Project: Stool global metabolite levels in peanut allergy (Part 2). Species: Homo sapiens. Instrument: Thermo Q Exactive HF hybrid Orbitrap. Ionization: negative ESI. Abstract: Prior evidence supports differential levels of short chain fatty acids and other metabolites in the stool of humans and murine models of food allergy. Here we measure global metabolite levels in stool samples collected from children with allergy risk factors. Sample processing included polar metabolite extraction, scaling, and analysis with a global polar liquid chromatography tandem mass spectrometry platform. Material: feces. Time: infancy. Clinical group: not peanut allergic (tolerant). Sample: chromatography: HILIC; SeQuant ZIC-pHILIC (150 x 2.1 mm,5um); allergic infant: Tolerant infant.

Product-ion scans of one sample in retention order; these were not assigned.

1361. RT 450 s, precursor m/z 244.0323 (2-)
61.9873 [5.7%]
138.0300 [3.7%]
181.0364 [100.0%]

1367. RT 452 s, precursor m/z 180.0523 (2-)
66.0088 [7.5%]
92.0246 [5.4%]
107.8822 [0.8%]
113.0191 [0.8%]
120.0064 [2.6%]
122.0224 [7.0%]
133.1015 [0.9%]
133.1121 [0.9%]
135.0304 [26.5%]
137.0463 [4.4%]
155.2576 [1.0%]
163.0256 [13.5%]
165.0283 [4.3%]
180.0524 [100.0%]

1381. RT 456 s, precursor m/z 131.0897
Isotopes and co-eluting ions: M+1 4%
58.9388 [1.3%]
73.0485 [0.9%]
77.9473 [1.1%]
100.9171 [1.2%]
107.8871 [1.1%]
131.0902 [100.0%]

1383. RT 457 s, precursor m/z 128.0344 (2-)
58.9440 [1.3%]
63.3281 [1.2%]
70.7047 [1.1%]
76.8629 [1.3%]
76.9412 [1.1%]
77.8172 [1.2%]
77.9536 [1.4%]
83.9508 [1.3%]
84.0105 [1.4%]
84.1354 [1.3%]
96.2374 [1.3%]
100.8340 [1.1%]
128.0345 [100.0%]
132.9289 [1.3%]

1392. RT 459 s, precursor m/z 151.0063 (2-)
59.0126 [10.3%]
60.9741 [9.1%]
61.9870 [3.0%]
63.9614 [47.9%]
72.9920 [14.7%]
76.9691 [32.0%]
77.0954 [3.0%]
77.1726 [2.9%]
79.9564 [37.4%]
87.0077 [22.7%]
107.0492 [9.3%]
132.9957 [93.0%]
136.0155 [9.2%]
151.0064 [100.0%]

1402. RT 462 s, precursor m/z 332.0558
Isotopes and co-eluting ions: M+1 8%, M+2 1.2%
61.9873 [100.0%]
139.0085 [4.7%]
140.0167 [3.6%]
181.0359 [3.0%]
182.0278 [59.0%]
269.0609 [29.0%]

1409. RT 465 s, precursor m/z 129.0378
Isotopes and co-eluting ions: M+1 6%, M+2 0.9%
77.9466 [1.3%]
80.0109 [1.1%]
107.8848 [1.0%]
129.0382 [100.0%]

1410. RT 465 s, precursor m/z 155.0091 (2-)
111.0191 [100.0%]
155.0092 [3.6%]

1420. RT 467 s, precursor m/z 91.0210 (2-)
59.0125 [3.5%]
59.9662 [9.3%]
74.9897 [100.0%]
75.9608 [3.7%]
91.0211 [17.8%]
93.0003 [72.9%]

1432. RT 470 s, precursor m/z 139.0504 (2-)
80.0370 [33.6%]
95.0605 [100.0%]
121.0399 [40.7%]
139.0506 [83.0%]

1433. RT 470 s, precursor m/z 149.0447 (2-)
59.0127 [8.0%]
72.9920 [9.2%]
75.0077 [80.3%]
131.0341 [16.8%]
149.0449 [100.0%]

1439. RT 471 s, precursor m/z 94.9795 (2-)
76.9690 [100.0%]
94.9796 [44.1%]

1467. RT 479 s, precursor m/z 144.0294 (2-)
54.1303 [4.6%]
64.4202 [4.0%]
65.3895 [3.8%]
71.1003 [4.1%]
72.0442 [13.3%]
77.1467 [4.2%]
77.9483 [4.3%]
80.5818 [4.0%]
82.0288 [100.0%]
86.3675 [4.8%]
126.0189 [67.3%]
133.1888 [5.7%]
144.0297 [3.7%]
155.3549 [5.6%]

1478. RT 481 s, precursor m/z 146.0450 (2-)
57.0334 [4.9%]
70.0285 [14.0%]
72.0442 [10.2%]
74.0237 [100.0%]
84.0444 [40.9%]
98.0239 [27.6%]
101.0303 [3.1%]
104.0343 [12.0%]
107.8907 [3.8%]
116.0343 [48.7%]
146.0450 [46.9%]
155.3386 [3.9%]

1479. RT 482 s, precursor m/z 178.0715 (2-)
60.9920 [100.0%]
116.0708 [8.8%]

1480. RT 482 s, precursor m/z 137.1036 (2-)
54.1301 [1.3%]
76.3841 [1.4%]
77.9466 [1.5%]
79.8181 [1.4%]
83.4655 [1.2%]
83.5337 [1.4%]
86.3656 [1.7%]
91.7020 [1.4%]
93.0339 [9.5%]
93.0446 [13.9%]
96.2332 [2.1%]
96.3465 [1.3%]
107.8854 [1.8%]
137.1037 [100.0%]

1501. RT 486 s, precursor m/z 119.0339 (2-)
55.0177 [6.1%]
58.9463 [1.5%]
70.7085 [1.6%]
71.0126 [3.1%]
72.9917 [1.6%]
73.0283 [7.1%]
73.1803 [1.7%]
79.8212 [1.9%]
96.2393 [1.5%]
99.0079 [2.5%]
101.0237 [14.0%]
107.8972 [1.9%]
119.0341 [100.0%]
133.4716 [2.0%]

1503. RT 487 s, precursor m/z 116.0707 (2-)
54.1326 [11.3%]
74.0234 [36.2%]
76.8471 [11.4%]
76.8614 [10.1%]
77.7603 [10.7%]
77.9504 [10.6%]
80.2719 [14.7%]
80.3475 [11.7%]
83.9651 [10.7%]
86.3715 [10.1%]
87.8435 [10.1%]
96.2342 [11.5%]
116.0707 [100.0%]
133.0049 [12.2%]

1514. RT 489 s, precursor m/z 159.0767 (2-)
72.0439 [1.5%]
87.0554 [5.9%]
88.0394 [40.4%]
98.0603 [3.7%]
115.0868 [27.6%]
159.0770 [100.0%]

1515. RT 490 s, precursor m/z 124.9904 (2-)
79.9563 [52.3%]
94.9798 [30.3%]
106.9799 [8.3%]
124.9905 [100.0%]

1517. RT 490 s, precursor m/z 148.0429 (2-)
58.9387 [18.7%]
76.3883 [18.9%]
79.8183 [17.6%]
83.4726 [17.1%]
83.5012 [16.1%]
83.5488 [16.8%]
83.5537 [17.9%]
83.6182 [16.9%]
87.4785 [18.1%]
96.1805 [23.6%]
100.0393 [21.7%]
121.7932 [17.4%]
133.3053 [20.6%]
148.0423 [100.0%]

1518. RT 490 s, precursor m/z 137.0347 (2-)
66.0339 [4.4%]
93.0448 [100.0%]
137.0347 [18.8%]

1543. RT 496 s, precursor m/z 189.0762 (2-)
99.0078 [16.4%]
129.0185 [100.0%]
129.0549 [9.1%]
174.0165 [25.7%]
189.0760 [12.7%]

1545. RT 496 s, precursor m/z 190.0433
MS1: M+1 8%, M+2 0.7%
99.0083 [10.3%]
100.0112 [14.0%]
128.0792 [4.4%]
129.0184 [45.1%]
129.0550 [4.6%]
130.0219 [100.0%]
130.0576 [11.7%]
174.0166 [5.6%]
175.0200 [32.3%]
190.0436 [70.0%]

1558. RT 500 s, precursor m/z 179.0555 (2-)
59.0127 [3.9%]
72.9920 [3.0%]
73.0282 [3.0%]
75.0077 [41.1%]
87.0076 [2.2%]
143.0343 [4.7%]
161.0450 [11.7%]
179.0557 [100.0%]

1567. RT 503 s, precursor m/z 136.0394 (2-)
54.1228 [10.0%]
63.8303 [10.7%]
64.4136 [10.6%]
77.1767 [13.9%]
77.1919 [12.4%]
88.2685 [10.9%]
89.1537 [9.9%]
92.0495 [100.0%]
96.2242 [13.3%]
101.0244 [12.2%]
121.7806 [12.9%]
133.1706 [16.1%]
133.1807 [14.1%]
136.0394 [95.9%]

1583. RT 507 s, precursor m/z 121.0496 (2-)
59.0127 [39.3%]
71.0128 [100.0%]
86.3625 [3.5%]
88.2005 [3.1%]
89.0234 [23.1%]
101.0231 [11.8%]
121.0491 [14.8%]
133.1428 [3.5%]

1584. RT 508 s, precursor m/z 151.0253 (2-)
108.0194 [24.0%]
126.0300 [1.6%]
151.0256 [100.0%]

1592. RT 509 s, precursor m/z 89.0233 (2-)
59.0128 [7.5%]
70.9053 [1.0%]
71.0124 [4.4%]
73.9137 [1.1%]
77.1784 [1.0%]
77.2042 [1.3%]
77.2087 [1.0%]
84.3519 [1.1%]
86.3603 [1.0%]
87.0074 [2.7%]
89.0234 [100.0%]
92.5803 [1.0%]
96.2229 [1.0%]
107.8777 [1.1%]

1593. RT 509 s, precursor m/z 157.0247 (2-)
70.0288 [24.6%]
90.9699 [4.3%]
113.0347 [100.0%]
114.0185 [13.5%]
157.0249 [16.8%]

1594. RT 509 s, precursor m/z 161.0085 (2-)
71.0128 [56.7%]
99.0078 [100.0%]
133.0998 [3.4%]
161.0081 [7.5%]

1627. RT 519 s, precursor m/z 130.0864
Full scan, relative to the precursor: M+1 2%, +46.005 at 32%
64.4151 [1.0%]
70.6946 [1.3%]
70.7229 [1.1%]
70.9125 [0.9%]
73.7561 [1.1%]
77.1621 [1.2%]
80.4633 [1.1%]
84.3486 [1.0%]
84.3706 [1.3%]
86.3631 [1.1%]
120.3748 [1.0%]
130.0865 [100.0%]

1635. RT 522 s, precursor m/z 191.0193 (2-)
57.0335 [21.8%]
67.0177 [8.0%]
71.0128 [23.5%]
85.0285 [21.7%]
87.0073 [5.1%]
99.0077 [15.1%]
129.0185 [100.0%]
173.0078 [8.9%]
191.0188 [6.4%]

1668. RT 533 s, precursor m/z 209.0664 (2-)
57.0334 [7.2%]
59.0128 [7.6%]
71.0127 [1.5%]
84.0206 [1.7%]
85.0284 [23.1%]
87.0079 [16.7%]
89.0233 [1.9%]
111.0076 [1.5%]
129.0185 [35.1%]
133.2218 [1.4%]
141.0182 [1.8%]
159.0296 [8.1%]
183.5967 [1.3%]
209.0666 [100.0%]

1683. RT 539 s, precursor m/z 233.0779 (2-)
84.0077 [3.4%]
87.0554 [4.7%]
101.0345 [8.4%]
115.0504 [12.4%]
120.0807 [5.0%]
125.0348 [13.3%]
143.0455 [100.0%]

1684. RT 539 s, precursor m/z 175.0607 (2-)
68.9943 [1.7%]
85.0648 [28.0%]
86.0598 [6.1%]
87.0077 [41.0%]
101.0234 [35.5%]
107.8818 [1.8%]
112.9842 [1.8%]
113.0602 [15.3%]
132.0657 [55.1%]
133.2264 [1.7%]
145.0605 [2.4%]
155.3989 [2.3%]
157.0498 [2.3%]
175.0605 [100.0%]

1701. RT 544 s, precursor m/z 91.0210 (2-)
59.0124 [3.2%]
59.9662 [10.0%]
74.9898 [100.0%]
75.9613 [5.1%]
91.0212 [14.9%]
93.0004 [70.0%]

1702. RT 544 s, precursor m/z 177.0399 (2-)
59.0126 [5.1%]
85.0280 [4.3%]
87.0078 [100.0%]
129.0186 [15.2%]
177.0403 [12.7%]

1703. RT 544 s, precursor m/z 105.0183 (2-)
58.9378 [2.5%]
59.0128 [12.7%]
70.7965 [2.3%]
72.9921 [39.3%]
75.0076 [24.0%]
77.0955 [2.9%]
77.9434 [2.3%]
84.2630 [2.9%]
84.2680 [2.4%]
88.2298 [2.4%]
92.4547 [2.6%]
96.9199 [2.3%]
97.0473 [2.7%]
105.0184 [100.0%]

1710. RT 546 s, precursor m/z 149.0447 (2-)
59.0128 [33.5%]
69.0333 [1.5%]
71.0125 [5.0%]
72.9917 [2.5%]
73.0280 [1.4%]
75.0077 [11.0%]
85.0279 [5.8%]
89.0228 [4.6%]
96.2225 [1.5%]
107.8772 [2.1%]
131.0341 [26.3%]
133.2822 [1.5%]
149.0448 [100.0%]
155.4695 [1.5%]

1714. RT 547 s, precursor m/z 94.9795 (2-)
76.9690 [100.0%]
94.9796 [42.6%]

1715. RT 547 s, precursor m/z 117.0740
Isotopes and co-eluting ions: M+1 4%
61.0429 [1.4%]
77.0723 [1.6%]
77.0934 [2.3%]
77.9400 [1.7%]
107.8757 [1.7%]
117.0743 [100.0%]

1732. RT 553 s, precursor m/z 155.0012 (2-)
79.9563 [29.3%]
80.9640 [1.9%]
94.9798 [28.4%]
136.9906 [3.2%]
155.0014 [100.0%]

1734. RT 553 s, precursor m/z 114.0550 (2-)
54.1249 [1.3%]
58.9345 [1.1%]
64.4145 [1.1%]
66.0334 [1.4%]
73.7133 [1.1%]
73.7742 [1.2%]
76.9699 [1.4%]
77.0097 [1.2%]
77.0150 [1.2%]
80.4804 [1.0%]
84.1787 [1.1%]
88.1368 [1.1%]
96.8510 [1.0%]
114.0551 [100.0%]

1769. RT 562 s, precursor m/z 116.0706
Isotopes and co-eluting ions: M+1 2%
77.0938 [0.7%]
77.9457 [0.7%]
87.0817 [0.6%]
101.9932 [0.5%]
116.0708 [100.0%]

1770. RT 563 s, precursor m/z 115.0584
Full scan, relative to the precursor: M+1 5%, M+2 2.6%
58.9384 [1.0%]
77.9436 [1.4%]
84.9657 [1.0%]
115.0586 [100.0%]

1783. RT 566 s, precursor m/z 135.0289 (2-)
59.0127 [7.5%]
71.0128 [4.5%]
72.9921 [8.6%]
75.0077 [100.0%]
89.0234 [3.2%]
117.0185 [9.7%]
135.0291 [81.2%]

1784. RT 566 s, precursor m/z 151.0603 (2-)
55.0177 [3.1%]
59.0127 [66.1%]
71.0128 [100.0%]
73.0285 [11.4%]
83.0127 [7.8%]
85.0283 [8.0%]
89.0234 [69.7%]
101.0234 [89.1%]
113.0234 [7.0%]
119.0338 [9.1%]
131.0337 [7.9%]
133.0497 [6.2%]
151.0605 [96.3%]

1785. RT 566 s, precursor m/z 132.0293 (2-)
70.0288 [28.2%]
72.9921 [24.2%]
86.0234 [7.3%]
114.0187 [100.0%]
132.0293 [25.1%]

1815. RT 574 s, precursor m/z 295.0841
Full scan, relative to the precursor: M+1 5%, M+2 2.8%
59.0125 [1.1%]
64.9514 [17.1%]
71.0126 [1.2%]
75.0075 [0.9%]
114.0552 [1.9%]
135.0290 [2.6%]
148.0430 [14.0%]
159.0466 [3.2%]
177.0568 [6.9%]
180.0155 [21.3%]
235.0635 [1.1%]
295.0847 [100.0%]

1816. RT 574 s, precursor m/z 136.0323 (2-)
60.0161 [3.0%]
73.9953 [5.0%]
75.0077 [65.1%]
76.0111 [67.4%]
77.1441 [2.9%]
77.1911 [3.1%]
77.2668 [3.2%]
77.9398 [4.5%]
80.6691 [3.2%]
84.3653 [3.0%]
96.2209 [3.3%]
107.8743 [3.1%]
118.0214 [10.9%]
136.0324 [100.0%]

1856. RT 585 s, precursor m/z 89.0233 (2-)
71.0126 [3.1%]
76.6045 [1.0%]
76.6099 [1.3%]
76.6145 [1.0%]
77.9364 [0.9%]
80.0452 [1.2%]
80.0563 [1.2%]
80.0658 [0.9%]
83.7355 [1.4%]
86.3566 [1.1%]
87.0077 [1.8%]
89.0234 [100.0%]
91.9566 [1.0%]
96.2180 [1.0%]

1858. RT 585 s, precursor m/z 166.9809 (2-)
69.0084 [13.1%]
96.0193 [20.0%]
97.0034 [5.6%]
124.0144 [100.0%]
142.0251 [3.7%]

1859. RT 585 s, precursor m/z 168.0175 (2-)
69.0083 [13.6%]
70.0118 [6.5%]
96.0193 [13.4%]
97.0029 [3.4%]
97.0158 [4.8%]
97.0224 [14.6%]
98.0063 [3.7%]
124.0144 [38.7%]
125.0186 [100.0%]
142.0245 [3.0%]
143.0296 [6.3%]

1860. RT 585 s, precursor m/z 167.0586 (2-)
69.0083 [11.7%]
96.0194 [20.4%]
97.0035 [5.2%]
124.0144 [100.0%]
142.0244 [3.2%]

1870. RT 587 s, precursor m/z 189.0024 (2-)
69.0084 [14.0%]
90.9903 [7.9%]
96.0193 [14.8%]
109.0285 [9.7%]
123.0065 [27.6%]
127.0390 [9.2%]
133.9964 [8.4%]
153.0178 [5.2%]
161.0075 [43.2%]
166.0128 [100.0%]
171.0294 [30.6%]
189.0028 [98.9%]

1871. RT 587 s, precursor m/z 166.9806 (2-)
69.0083 [12.8%]
96.0193 [19.4%]
97.0034 [5.7%]
124.0144 [100.0%]
142.0249 [3.4%]

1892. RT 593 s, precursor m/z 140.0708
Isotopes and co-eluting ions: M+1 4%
77.9386 [39.7%]
96.0806 [100.0%]
102.0874 [30.4%]
107.8702 [30.2%]
140.0715 [88.9%]

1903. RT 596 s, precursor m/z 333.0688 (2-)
75.0076 [3.3%]
124.0140 [8.5%]
165.0399 [33.3%]
167.0206 [100.0%]

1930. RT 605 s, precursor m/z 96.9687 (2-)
60.9919 [37.1%]
70.6883 [6.2%]
70.7530 [5.5%]
76.3489 [5.1%]
76.9690 [44.8%]
78.9652 [100.0%]
80.3695 [5.6%]
86.3598 [6.2%]

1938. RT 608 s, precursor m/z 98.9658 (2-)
54.1259 [23.6%]
60.9918 [100.0%]
70.6904 [23.0%]
73.7271 [22.0%]
73.8004 [16.7%]
76.9902 [23.4%]
84.1168 [19.2%]
86.3618 [21.3%]
88.2286 [24.9%]
96.9053 [19.7%]

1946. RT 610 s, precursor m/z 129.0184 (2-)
57.0331 [7.1%]
64.4130 [6.7%]
67.0178 [18.6%]
70.6950 [6.7%]
77.0974 [7.1%]
80.5425 [6.7%]
80.5625 [7.5%]
80.6515 [7.4%]
84.2623 [7.3%]
85.0284 [100.0%]
86.3593 [7.5%]
96.2232 [7.4%]
107.8792 [6.7%]
129.0184 [11.8%]

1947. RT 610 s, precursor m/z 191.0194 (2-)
57.0335 [12.3%]
59.0127 [10.4%]
67.0179 [8.2%]
71.0128 [14.1%]
85.0285 [100.0%]
87.0078 [15.4%]
93.0336 [26.1%]
99.0077 [9.5%]
101.0593 [5.1%]
109.0286 [6.8%]
111.0441 [6.9%]
127.0391 [10.7%]
129.0185 [38.3%]
173.0445 [7.8%]

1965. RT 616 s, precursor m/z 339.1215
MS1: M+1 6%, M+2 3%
93.0336 [10.0%]
123.0443 [14.9%]
124.0475 [9.6%]
132.0206 [7.8%]
133.0290 [15.6%]
134.0320 [14.4%]
166.0980 [62.6%]
167.1018 [59.9%]
201.0623 [12.3%]
244.1173 [29.1%]
260.1403 [12.8%]
261.1441 [100.0%]
305.1340 [20.0%]
339.1216 [97.3%]

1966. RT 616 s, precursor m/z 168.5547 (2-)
73.0981 [4.2%]
79.7401 [5.1%]
83.4034 [4.2%]
83.4083 [4.4%]
87.3304 [4.2%]
93.0334 [28.3%]
95.0491 [4.1%]
100.9186 [4.1%]
123.0443 [30.3%]
132.0206 [21.4%]
133.0288 [44.4%]
166.0981 [100.0%]
183.8512 [4.6%]
200.0584 [6.5%]

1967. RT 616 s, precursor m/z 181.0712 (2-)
59.0128 [23.4%]
71.0128 [32.4%]
73.0284 [9.4%]
85.0281 [5.1%]
89.0234 [18.4%]
96.2229 [1.1%]
97.0281 [1.7%]
101.0234 [30.0%]
113.0232 [4.2%]
115.0387 [1.2%]
119.0336 [4.8%]
131.0338 [1.6%]
163.0616 [8.2%]
181.0718 [100.0%]

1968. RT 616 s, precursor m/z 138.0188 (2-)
66.0338 [7.9%]
94.0289 [100.0%]
138.0190 [27.9%]

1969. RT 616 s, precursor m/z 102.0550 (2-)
58.9356 [4.4%]
70.6077 [3.5%]
73.6404 [3.0%]
73.7694 [4.3%]
73.7802 [3.6%]
76.9630 [3.8%]
76.9680 [4.1%]
77.0101 [3.6%]
77.9420 [4.1%]
83.6937 [3.0%]
84.1898 [3.3%]
102.0551 [100.0%]
107.8767 [3.9%]
118.8321 [3.0%]

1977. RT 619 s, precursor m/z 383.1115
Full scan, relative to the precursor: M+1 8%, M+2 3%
93.0330 [6.4%]
123.0444 [9.4%]
124.0469 [5.6%]
129.0178 [8.3%]
133.0273 [7.9%]
166.0982 [34.8%]
167.1019 [26.0%]
191.0185 [6.1%]
244.1168 [13.3%]
260.1396 [6.2%]
261.1445 [39.1%]
305.1328 [8.4%]
338.1161 [6.5%]
339.1213 [100.0%]

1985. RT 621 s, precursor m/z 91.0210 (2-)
59.9662 [11.0%]
74.9897 [100.0%]
75.9610 [4.2%]
91.0211 [16.4%]
93.0004 [65.5%]

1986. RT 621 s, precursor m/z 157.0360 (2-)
59.0239 [6.5%]
71.0237 [12.7%]
80.2430 [4.5%]
83.9484 [4.3%]
83.9709 [4.5%]
83.9768 [4.1%]
86.3605 [4.3%]
90.9699 [7.2%]
96.2260 [5.3%]
97.0033 [100.0%]
107.8766 [5.0%]
113.0590 [16.3%]
114.0299 [70.3%]
157.0355 [16.8%]

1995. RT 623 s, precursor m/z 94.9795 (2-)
76.9690 [100.0%]
94.9797 [40.6%]

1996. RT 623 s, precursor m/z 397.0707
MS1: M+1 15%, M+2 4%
98.0240 [8.8%]
108.0445 [3.9%]
139.0090 [16.5%]
140.0167 [15.9%]
142.0498 [3.9%]
152.0346 [7.5%]
168.0294 [5.9%]
170.0456 [32.9%]
182.0277 [100.0%]
196.0251 [61.6%]
214.0357 [71.8%]
300.3244 [3.9%]
379.0612 [6.1%]
397.0719 [53.8%]

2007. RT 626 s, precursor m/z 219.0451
58.9356 [6.1%]
72.9801 [3.7%]
87.0074 [5.9%]
97.0840 [4.1%]
107.8756 [7.8%]
140.0706 [28.7%]
141.0746 [100.0%]
148.0842 [4.4%]
181.0709 [26.4%]
183.7913 [5.3%]

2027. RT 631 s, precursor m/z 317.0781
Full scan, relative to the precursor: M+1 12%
118.0287 [4.7%]
158.0474 [4.0%]
200.0583 [3.2%]
201.0669 [36.4%]
213.0672 [8.6%]
229.0983 [11.2%]
255.0782 [10.4%]
273.0887 [100.0%]

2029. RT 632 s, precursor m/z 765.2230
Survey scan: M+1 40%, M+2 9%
93.0337 [5.6%]
95.0493 [3.4%]
123.0443 [11.7%]
132.0208 [5.7%]
133.0287 [5.9%]
166.0981 [29.1%]
243.1138 [11.2%]
260.1409 [45.4%]
304.1319 [7.5%]
338.1187 [100.0%]
382.1085 [29.1%]
765.2253 [5.3%]

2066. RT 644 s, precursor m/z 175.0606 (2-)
70.6929 [0.6%]
73.0285 [18.8%]
76.6896 [0.6%]
83.6930 [0.6%]
93.0333 [1.1%]
95.0494 [7.0%]
96.2223 [0.6%]
111.0441 [1.1%]
113.0599 [6.4%]
129.0545 [0.9%]
157.0495 [0.8%]
175.0608 [100.0%]

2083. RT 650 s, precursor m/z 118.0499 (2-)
54.1302 [3.4%]
67.9829 [3.2%]
70.9986 [3.1%]
72.0081 [60.7%]
73.5466 [3.1%]
74.0237 [100.0%]
77.9490 [3.7%]
84.3069 [3.3%]
86.3686 [3.4%]
92.5171 [3.2%]
96.2365 [4.0%]
118.0498 [34.4%]
133.2578 [3.4%]
133.2674 [3.6%]

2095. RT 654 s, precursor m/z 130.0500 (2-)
58.9347 [1.4%]
64.4144 [1.6%]
68.0493 [2.1%]
71.0124 [1.8%]
73.0281 [2.2%]
82.0284 [2.2%]
84.0443 [4.2%]
84.4801 [1.3%]
86.0237 [1.3%]
88.0389 [6.4%]
112.0393 [1.4%]
128.0345 [33.4%]
130.0501 [100.0%]
133.3606 [2.0%]

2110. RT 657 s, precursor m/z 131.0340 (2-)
76.6426 [4.3%]
76.6592 [4.7%]
77.9409 [5.2%]
80.1489 [5.1%]
83.8749 [4.8%]
83.8958 [4.7%]
85.0644 [4.9%]
86.3613 [6.2%]
87.0442 [100.0%]
87.7808 [4.9%]
91.9294 [4.6%]
91.9365 [4.6%]
129.0378 [15.8%]
131.0340 [6.1%]

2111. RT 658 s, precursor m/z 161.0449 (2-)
59.0127 [7.6%]
71.0128 [21.2%]
71.0492 [29.4%]
73.0284 [3.2%]
85.0284 [14.1%]
87.0078 [16.9%]
95.0126 [3.2%]
99.0442 [38.7%]
101.0234 [69.2%]
113.0234 [17.1%]
117.0546 [6.5%]
143.0341 [13.0%]
161.0450 [100.0%]

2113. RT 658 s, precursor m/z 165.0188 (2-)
59.0127 [10.5%]
71.0128 [5.2%]
72.9920 [6.0%]
75.0077 [100.0%]
85.0285 [4.4%]
87.0076 [6.3%]
99.0076 [5.6%]
101.0235 [3.0%]
121.0286 [66.3%]
129.0185 [26.5%]
147.0293 [11.1%]
165.0193 [9.0%]

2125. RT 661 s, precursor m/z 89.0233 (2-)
59.0125 [4.8%]
70.7855 [1.0%]
71.0029 [1.0%]
71.0071 [1.1%]
71.0123 [4.2%]
74.0338 [0.8%]
77.0701 [0.9%]
77.1433 [1.1%]
77.4430 [0.9%]
77.9391 [0.8%]
80.7977 [1.2%]
87.0074 [1.7%]
89.0234 [100.0%]
107.8725 [1.3%]

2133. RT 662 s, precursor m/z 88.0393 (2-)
54.1277 [0.6%]
58.0111 [0.6%]
58.9376 [0.7%]
72.4483 [0.7%]
77.0843 [0.8%]
77.3601 [0.7%]
77.7977 [0.8%]
84.3984 [0.7%]
88.0394 [100.0%]
96.2255 [0.8%]
107.8801 [1.2%]

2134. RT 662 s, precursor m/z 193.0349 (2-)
59.0128 [81.0%]
71.0127 [44.8%]
72.9920 [93.4%]
73.0285 [35.2%]
85.0285 [35.5%]
89.0235 [22.2%]
99.0077 [6.0%]
101.0236 [41.1%]
103.0026 [30.2%]
113.0235 [100.0%]
131.0343 [25.0%]
134.0358 [6.2%]
178.0264 [6.3%]
193.0346 [36.1%]

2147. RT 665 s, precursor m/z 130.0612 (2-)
66.0338 [4.7%]
71.0124 [4.7%]
84.0445 [8.1%]
88.0394 [100.0%]
112.0392 [4.5%]
128.0344 [52.3%]

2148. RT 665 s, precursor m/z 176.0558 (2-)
59.0126 [3.2%]
70.0286 [1.2%]
73.0283 [1.6%]
74.0238 [15.0%]
77.3016 [1.2%]
79.9564 [9.7%]
81.0450 [5.6%]
86.0233 [1.2%]
94.0285 [2.9%]
96.0446 [9.9%]
116.0343 [9.4%]
155.4246 [1.4%]
158.0450 [9.2%]
176.0566 [100.0%]

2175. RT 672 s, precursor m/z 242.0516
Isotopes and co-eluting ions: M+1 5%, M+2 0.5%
61.9873 [100.0%]

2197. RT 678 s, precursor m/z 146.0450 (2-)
54.1260 [3.3%]
58.9360 [3.8%]
77.1130 [3.2%]
77.1568 [4.0%]
77.7609 [3.4%]
84.3536 [3.6%]
84.3873 [3.2%]
85.0285 [100.0%]
96.2243 [3.3%]
102.0548 [10.7%]
107.8798 [3.1%]
133.2389 [3.8%]
146.0449 [23.2%]
155.4039 [5.4%]

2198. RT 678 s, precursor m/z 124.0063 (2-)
79.9563 [75.1%]
124.0066 [100.0%]

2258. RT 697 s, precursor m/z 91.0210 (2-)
59.9662 [10.9%]
74.9897 [100.0%]
75.9611 [5.5%]
91.0211 [17.4%]
93.0004 [74.0%]
